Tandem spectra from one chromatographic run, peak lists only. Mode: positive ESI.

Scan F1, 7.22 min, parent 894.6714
894.6672 12
858.5969 100
837.6182 8
836.6140 53
799.5242 22
675.5309 22
184.0728 8

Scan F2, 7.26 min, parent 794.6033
794.5950 100
776.5554 6
653.5499 60
385.2739 3
184.0730 13

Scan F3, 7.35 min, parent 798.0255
788.6123 53
185.0756 8
184.0730 100

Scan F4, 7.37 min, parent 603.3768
532.4331 12
515.4138 100
391.2839 5
329.2143 36
143.0154 22

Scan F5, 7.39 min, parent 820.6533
796.6191 100
788.6146 4
762.5971 20
655.5652 10
184.0726 37

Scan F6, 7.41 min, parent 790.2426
788.0880 6
754.5740 5
613.5563 12
186.0779 10
185.0763 32
184.0734 100
125.0000 4

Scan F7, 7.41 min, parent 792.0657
789.6198 15
186.0776 16
185.0765 30
184.0735 100

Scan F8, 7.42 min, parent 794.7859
792.6274 100
791.6233 14
653.5470 5
186.0774 5
185.0764 4
184.0731 20

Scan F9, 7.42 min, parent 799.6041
795.6043 6
794.6075 94
792.6274 100
791.6221 10
790.6247 5
789.6212 22
788.6146 75
751.5218 10
653.5478 12
627.5345 7
605.5516 5
185.0756 6
184.0733 77

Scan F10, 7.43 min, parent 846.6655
846.6665 20
815.6362 42
788.6172 100
184.0733 23

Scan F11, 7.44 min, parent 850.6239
850.6340 100
846.6613 3
788.6142 23
184.0732 18

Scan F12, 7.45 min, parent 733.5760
733.5790 100
616.1733 3
592.5621 68
591.5620 15
590.5592 14
184.0722 8

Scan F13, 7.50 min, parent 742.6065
742.6130 92
730.5730 58
589.5549 100
184.0734 29

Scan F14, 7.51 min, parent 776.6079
776.6158 100
742.6110 17
742.5424 2
730.5752 1
589.5547 1
385.2747 2
184.0729 27

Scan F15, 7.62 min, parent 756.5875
756.5819 100
615.5693 77
610.5402 19
610.1844 30
593.5228 3
575.5031 39
355.0710 12
339.2891 9
337.2750 15
313.2731 14
311.2588 5
299.0631 3
184.0725 7

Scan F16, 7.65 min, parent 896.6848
896.6833 12
864.6444 100
838.6312 58
184.0728 16

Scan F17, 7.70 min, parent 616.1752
616.1773 94
557.1616 13
391.2829 20
279.1570 7
167.0331 10
149.0222 100

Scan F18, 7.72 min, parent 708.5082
708.5091 100
685.4338 56
665.5102 6
663.4511 75
607.3884 35
567.5616 5
551.3267 23
495.2636 19
439.2010 4

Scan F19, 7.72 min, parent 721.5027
721.5060 100
719.1999 1
708.5093 15
685.4359 3
663.4513 12
616.1725 2
607.3875 8
580.5370 5
579.5331 1
567.5587 1
551.3264 5
495.2646 5
439.2003 1
59.0617 7

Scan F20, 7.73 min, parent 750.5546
750.5578 73
721.5056 100
580.5362 7
184.0720 5
88.1121 7

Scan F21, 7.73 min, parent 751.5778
721.5753 6
721.5063 100
708.5054 5
663.4503 7
580.5497 8
575.5002 11
369.3497 9
184.0725 13
89.1137 4
88.1118 17

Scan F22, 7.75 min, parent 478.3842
478.3914 20
436.3412 19
429.4127 13
429.3692 100
391.2830 36
177.0941 16
167.0395 12
165.0878 27
149.0248 42
88.1126 47
59.0617 5

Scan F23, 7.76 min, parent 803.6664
796.6229 6
780.5819 8
641.6200 6
385.2730 5
185.0757 9
184.0725 100

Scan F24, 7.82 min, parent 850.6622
850.6595 100
835.6642 1
830.6530 7
830.5956 23
813.6826 14
792.6317 4
770.5325 1
689.5900 2
671.6241 1
647.4902 2
446.3373 3
385.2749 4
185.0768 2
184.0721 20

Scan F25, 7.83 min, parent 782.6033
641.5862 100
184.0727 21

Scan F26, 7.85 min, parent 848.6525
848.6528 100
835.6652 52
790.6293 25
776.5905 19
652.5991 12
184.0730 22

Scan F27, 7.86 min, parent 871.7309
871.7361 9
864.6447 100
813.6832 70
184.0726 27

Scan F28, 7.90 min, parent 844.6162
806.6391 100
786.5999 52
665.5851 25
184.0729 11

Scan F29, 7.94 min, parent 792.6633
790.6293 100
612.6054 7
264.2686 16
186.0771 6
185.0758 13
184.0731 76

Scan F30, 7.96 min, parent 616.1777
616.1758 100
557.1624 15
498.1500 3
391.2843 10
279.1585 3
167.0352 4
149.0234 43

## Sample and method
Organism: Mus musculus
Study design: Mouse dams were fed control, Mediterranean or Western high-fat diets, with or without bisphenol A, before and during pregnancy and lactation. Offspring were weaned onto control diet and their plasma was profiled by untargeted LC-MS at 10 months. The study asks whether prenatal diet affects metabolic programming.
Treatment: maternal control diet, no BPA
Material: plasma
Time: 10 months
Project: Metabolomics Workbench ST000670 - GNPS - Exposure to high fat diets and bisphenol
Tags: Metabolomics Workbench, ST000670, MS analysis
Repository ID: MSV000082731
